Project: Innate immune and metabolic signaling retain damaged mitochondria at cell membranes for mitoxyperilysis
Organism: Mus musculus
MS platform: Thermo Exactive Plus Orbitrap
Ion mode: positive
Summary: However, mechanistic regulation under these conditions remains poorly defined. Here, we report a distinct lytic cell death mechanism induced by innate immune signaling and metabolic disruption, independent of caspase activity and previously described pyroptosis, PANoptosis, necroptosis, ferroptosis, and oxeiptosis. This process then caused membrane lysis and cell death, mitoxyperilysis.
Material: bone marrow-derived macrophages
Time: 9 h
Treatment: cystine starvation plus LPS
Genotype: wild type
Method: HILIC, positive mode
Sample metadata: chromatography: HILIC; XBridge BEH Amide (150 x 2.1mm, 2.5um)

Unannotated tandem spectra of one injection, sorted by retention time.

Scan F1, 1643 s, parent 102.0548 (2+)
strong (>30%): 56.0498
medium (5-30%): 102.0549 84.0444 60.0446 57.0702
weak (<5%): 74.0600 58.0735

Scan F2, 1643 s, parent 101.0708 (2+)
strong (>30%): 59.0606 57.0701 55.0545
medium (5-30%): 101.0709 72.0807 60.0446 56.0498 53.0025
weak (<5%): 84.0443 83.0603 83.0492

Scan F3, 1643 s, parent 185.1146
strong (>30%): 185.1149
medium (5-30%): 145.0452 143.0856 141.1390 139.1123 121.1011 109.1013 107.0856 71.0491 69.0699 68.9972 59.0494 58.9944 57.0701 55.0545 52.9275

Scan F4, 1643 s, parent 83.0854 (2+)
strong (>30%): 55.0546
medium (5-30%): 83.0854 56.0498
weak (<5%): 53.0389

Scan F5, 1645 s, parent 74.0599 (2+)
strong (>30%): 74.0600
medium (5-30%): 57.0338 56.0498

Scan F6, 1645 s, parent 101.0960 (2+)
strong (>30%): 59.0606 57.0701
medium (5-30%): 72.0808 60.0446 56.0498 55.0545 53.0025
weak (<5%): 84.0443 83.0603

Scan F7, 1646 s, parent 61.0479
strong (>30%): 61.0479
medium (5-30%): 61.0416

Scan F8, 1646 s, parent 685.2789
strong (>30%): 263.1458
medium (5-30%): 246.1193 221.1242 186.0873 176.0917
weak (<5%): 607.3020 302.1227 291.1411 218.1022 204.0978 204.0688 203.1138 158.0811 98.0600 86.0600 60.0559

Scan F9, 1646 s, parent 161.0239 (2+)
strong (>30%): 133.0649 119.0189 87.0440
medium (5-30%): 144.1020 137.0295 133.1012 119.0855 105.0698 84.0807 72.0807 60.0445 59.0606 57.0701 55.0545
weak (<5%): 168.8189 167.0711 166.5606 156.8159 138.0145 119.9674 117.0698 84.4273

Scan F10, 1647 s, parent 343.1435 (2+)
strong (>30%): 263.1458 86.0600
medium (5-30%): 264.1497 246.1194 221.1242 176.0917 158.0811 157.0131 139.0026 110.0600 98.0600 74.0600
weak (<5%): 510.1980 321.1512 291.1406 204.0976 186.0871 140.0706 112.0756 85.0284 70.0652 58.0654

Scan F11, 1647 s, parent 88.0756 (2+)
strong (>30%): 88.0757 70.0652
weak (<5%): 72.9981 71.0684 71.0491 60.0446 56.0497

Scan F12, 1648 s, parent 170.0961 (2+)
strong (>30%): 170.0964
medium (5-30%): 111.0916 93.0573 92.0494
weak (<5%): 175.9720 152.0706 124.0870 124.0063 70.0651

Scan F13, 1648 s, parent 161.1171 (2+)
strong (>30%): 133.0648 119.0190 87.0440
medium (5-30%): 179.0402 144.1020 137.0296 133.1010 119.0856 105.0699 102.1318 96.9951 85.0284 84.0807 72.0808 60.0445 59.0495 57.0701
weak (<5%): 178.8060 128.1877 127.4326 102.0549 101.9078

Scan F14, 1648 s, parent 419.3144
strong (>30%): 149.0233 85.1011 71.0855 57.0701

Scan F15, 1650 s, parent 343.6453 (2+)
strong (>30%): 263.1458 86.0600
medium (5-30%): 264.1499 246.1193 221.1242 176.0917 158.0811 157.0131 139.0026 110.0600 98.0600 74.0600
weak (<5%): 510.1978 321.1508 291.1408 204.0976 186.0872 177.0951 140.0706 85.0284 70.0652 58.0654

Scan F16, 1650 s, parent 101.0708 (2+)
strong (>30%): 59.0606 57.0702 55.0545
medium (5-30%): 101.0709 72.0808 60.0446 59.0494 56.0498 53.0026
weak (<5%): 84.0443 83.0604 83.0491

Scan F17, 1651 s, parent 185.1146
strong (>30%): 185.1149
medium (5-30%): 157.1013 156.0236 154.0114 149.1324 129.0184 121.1010 111.0801 97.0646 95.0857 90.8610 83.0855 82.9152 79.0366 69.0699 67.0543

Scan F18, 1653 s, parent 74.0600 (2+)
strong (>30%): 74.0601
medium (5-30%): 57.0338 56.0498

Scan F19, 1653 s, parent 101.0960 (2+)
strong (>30%): 59.0606 57.0702
medium (5-30%): 84.0444 72.0808 60.0447 56.0498 55.0546 53.0025
weak (<5%): 83.0604

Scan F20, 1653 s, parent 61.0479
strong (>30%): 61.0480
medium (5-30%): 61.0417

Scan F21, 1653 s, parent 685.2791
strong (>30%): 263.1459 246.1194
medium (5-30%): 221.1243 176.0917
weak (<5%): 607.3051 302.1230 218.1024 204.0976 204.0688 203.1140 186.0873 158.0810 86.0600 74.0600 60.0558

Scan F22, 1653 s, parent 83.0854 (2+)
strong (>30%): 55.0545
medium (5-30%): 83.0854 56.0498
weak (<5%): 53.0388 53.0025

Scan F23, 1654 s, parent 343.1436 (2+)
strong (>30%): 263.1457 86.0600
medium (5-30%): 264.1501 246.1193 221.1242 176.0917 158.0811 157.0131 139.0026 110.0600 98.0600 74.0600
weak (<5%): 510.1973 321.1511 291.1404 204.0979 186.0872 140.0705 112.0756 85.0284 70.0652 58.0654

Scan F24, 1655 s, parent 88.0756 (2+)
strong (>30%): 88.0756 70.0652
weak (<5%): 72.9981 71.0685 71.0492 60.0445 56.0497

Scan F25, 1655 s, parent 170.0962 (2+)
strong (>30%): 170.0963
medium (5-30%): 111.0916 93.0572 92.0494
weak (<5%): 175.9720 153.0697 124.0869 124.0063 70.0651 68.0495

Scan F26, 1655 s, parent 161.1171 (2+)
strong (>30%): 133.0647 87.0440
medium (5-30%): 144.1017 137.0295 133.1010 120.0656 119.9677 119.0856 119.0189 105.0699 85.0283 84.0807 72.0808 59.0607 57.0701
weak (<5%): 173.0842 129.2542 119.0816 118.9672 117.0697 112.0290 98.6684

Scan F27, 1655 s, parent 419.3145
strong (>30%): 149.0233 85.1011 71.0855 57.0701

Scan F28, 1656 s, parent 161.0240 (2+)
strong (>30%): 133.0649 87.0440
medium (5-30%): 144.1018 137.0294 133.1012 120.0655 119.9677 119.0855 119.0189 117.0699 105.0699 102.0548 96.9950 85.0282 84.0807 84.0444 72.0807 60.0446 59.0606 57.0701
weak (<5%): 171.4937 94.1805

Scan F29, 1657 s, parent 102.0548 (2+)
strong (>30%): 56.0498
medium (5-30%): 102.0549 84.0444 60.0446
weak (<5%): 74.0600 58.0735 57.0702

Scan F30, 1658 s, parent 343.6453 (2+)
strong (>30%): 263.1457 86.0600
medium (5-30%): 264.1498 246.1193 221.1242 176.0917 158.0811 157.0131 139.0025 110.0600 98.0600 74.0600
weak (<5%): 510.1976 291.1406 204.0979 186.0872 177.0952 140.0706 112.0757 85.0283 70.0652 58.0654

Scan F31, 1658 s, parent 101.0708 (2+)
strong (>30%): 59.0606 57.0701 55.0545
medium (5-30%): 101.0709 72.0807 60.0446 59.0494 56.0498 53.0025
weak (<5%): 84.0444 83.0603

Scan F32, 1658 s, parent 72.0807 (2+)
strong (>30%): 72.0808
medium (5-30%): 55.0545
weak (<5%): 57.0576

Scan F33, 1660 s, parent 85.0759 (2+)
strong (>30%): 85.0760 68.0496
medium (5-30%): 67.0543 58.0654
weak (<5%): 102.3499 101.9323 67.8577 67.3031 59.0879 57.0702 57.0338 56.1331 51.9450

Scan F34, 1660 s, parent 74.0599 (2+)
strong (>30%): 74.0600
medium (5-30%): 57.0338 56.0498
weak (<5%): 59.0368

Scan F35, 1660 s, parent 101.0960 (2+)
strong (>30%): 59.0606 57.0702 55.0545
medium (5-30%): 72.0808 60.0446 59.0494 56.0498 53.0026
weak (<5%): 84.0444 83.0604 83.0490 58.0653

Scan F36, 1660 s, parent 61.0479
strong (>30%): 61.0479
medium (5-30%): 61.0416

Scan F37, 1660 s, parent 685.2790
strong (>30%): 263.1458
medium (5-30%): 246.1194 221.1243 176.0917
weak (<5%): 607.3046 302.1230 218.1022 204.0975 204.0689 203.1135 186.0874 158.0812 86.0600 60.0558

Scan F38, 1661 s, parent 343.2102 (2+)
strong (>30%): 263.1458 86.0600
medium (5-30%): 264.1498 246.1193 221.1242 204.0977 176.0917 158.0811 157.0132 139.0026 110.0600 98.0600 85.0284 74.0600 70.0652 58.0654
weak (<5%): 291.1405 190.0531 186.0873 140.0706 112.0757 60.0559

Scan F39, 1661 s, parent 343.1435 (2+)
strong (>30%): 263.1458 86.0600
medium (5-30%): 264.1497 246.1193 221.1242 176.0917 158.0812 157.0131 139.0026 110.0600 98.0600 74.0600
weak (<5%): 510.1976 291.1406 204.0977 186.0872 140.0706 112.0757 85.0283 70.0652 58.0654 57.0701

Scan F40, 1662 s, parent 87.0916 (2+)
strong (>30%): 87.0916 70.0652
weak (<5%): 69.0335 59.0606 59.0494 53.0389

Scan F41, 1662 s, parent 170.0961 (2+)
strong (>30%): 170.0964
medium (5-30%): 111.0916 93.0572 92.0494
weak (<5%): 175.9723 124.0870 124.0062 70.0651 68.0495

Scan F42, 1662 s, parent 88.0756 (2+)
strong (>30%): 88.0757 70.0652
weak (<5%): 72.9980 71.0686 71.0492 60.0446

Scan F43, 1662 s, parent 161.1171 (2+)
strong (>30%): 137.0294 133.0648 119.0189 87.0441
medium (5-30%): 179.0400 144.1020 143.0356 119.0856 105.0700 102.0549 101.0083 96.9952 84.0808 72.0807 57.0701
weak (<5%): 168.4662 154.9827 137.9303 133.1012 119.9129 60.0445 59.0606

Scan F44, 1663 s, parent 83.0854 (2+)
strong (>30%): 55.0545
medium (5-30%): 83.0854 56.0498
weak (<5%): 53.0389 53.0025

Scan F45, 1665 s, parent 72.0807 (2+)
strong (>30%): 72.0808
weak (<5%): 57.0576 55.0545

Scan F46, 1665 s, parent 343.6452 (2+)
strong (>30%): 263.1458 86.0600
medium (5-30%): 264.1503 246.1193 221.1242 176.0917 158.0812 157.0131 139.0026 110.0600 98.0600 74.0600
weak (<5%): 510.1976 291.1406 204.0977 186.0872 177.0951 140.0705 112.0756 85.0284 70.0652 58.0654

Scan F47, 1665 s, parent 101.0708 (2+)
strong (>30%): 59.0606 57.0701 55.0545
medium (5-30%): 119.0190 101.0709 72.0808 60.0446 59.0494 56.0498 53.0025
weak (<5%): 84.0443 83.0603 83.0491

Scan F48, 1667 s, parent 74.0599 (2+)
strong (>30%): 74.0600
medium (5-30%): 57.0337 56.0498

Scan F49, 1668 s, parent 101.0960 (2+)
strong (>30%): 59.0606 57.0701 55.0545
medium (5-30%): 119.0189 72.0807 60.0446 56.0497 53.0025
weak (<5%): 84.0442 83.0602 83.0491

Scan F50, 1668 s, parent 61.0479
strong (>30%): 61.0479
medium (5-30%): 61.0416

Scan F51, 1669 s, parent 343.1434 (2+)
strong (>30%): 263.1457 86.0599
medium (5-30%): 264.1498 246.1192 221.1241 176.0916 158.0811 157.0131 139.0025 110.0600 98.0600 74.0600
weak (<5%): 510.1973 321.1512 291.1405 204.0979 140.0705 112.0756 85.0283 70.0651 58.0654 57.0701

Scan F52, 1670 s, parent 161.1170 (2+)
strong (>30%): 137.0295 119.0189
medium (5-30%): 179.0399 143.0351 101.0083 87.0440
weak (<5%): 179.0569 133.0648 120.0196

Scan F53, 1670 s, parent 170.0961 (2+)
strong (>30%): 170.0964
medium (5-30%): 111.0916 93.0573 92.0494
weak (<5%): 152.0703 124.0868 124.0062 70.0651 59.0605

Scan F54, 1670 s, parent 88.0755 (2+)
strong (>30%): 88.0756 70.0652
weak (<5%): 72.9981 71.0685 71.0491 60.0446 53.0388

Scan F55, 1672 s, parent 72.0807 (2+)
strong (>30%): 72.0808
weak (<5%): 57.0576 55.0545

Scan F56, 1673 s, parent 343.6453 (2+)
strong (>30%): 263.1458 86.0600
medium (5-30%): 291.1407 264.1499 246.1192 221.1242 176.0917 158.0812 157.0131 139.0025 110.0600 98.0600 74.0600 70.0652
weak (<5%): 321.1512 204.0980 140.0704 128.0704 112.0757 87.0634 85.0284 58.0654

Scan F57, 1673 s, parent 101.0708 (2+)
strong (>30%): 119.0189 59.0606 57.0701 55.0545
medium (5-30%): 101.0709 60.0446 56.0498 53.0025
weak (<5%): 84.0443 83.0604 83.0490 72.0808

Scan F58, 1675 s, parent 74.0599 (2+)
strong (>30%): 74.0600
medium (5-30%): 57.0338 56.0498

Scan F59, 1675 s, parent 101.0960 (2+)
strong (>30%): 119.0189 59.0606 57.0701 55.0545
medium (5-30%): 72.0808 60.0446 56.0498 53.0025
weak (<5%): 84.0444 83.0603 83.0490

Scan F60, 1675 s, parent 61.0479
strong (>30%): 61.0479
medium (5-30%): 61.0416
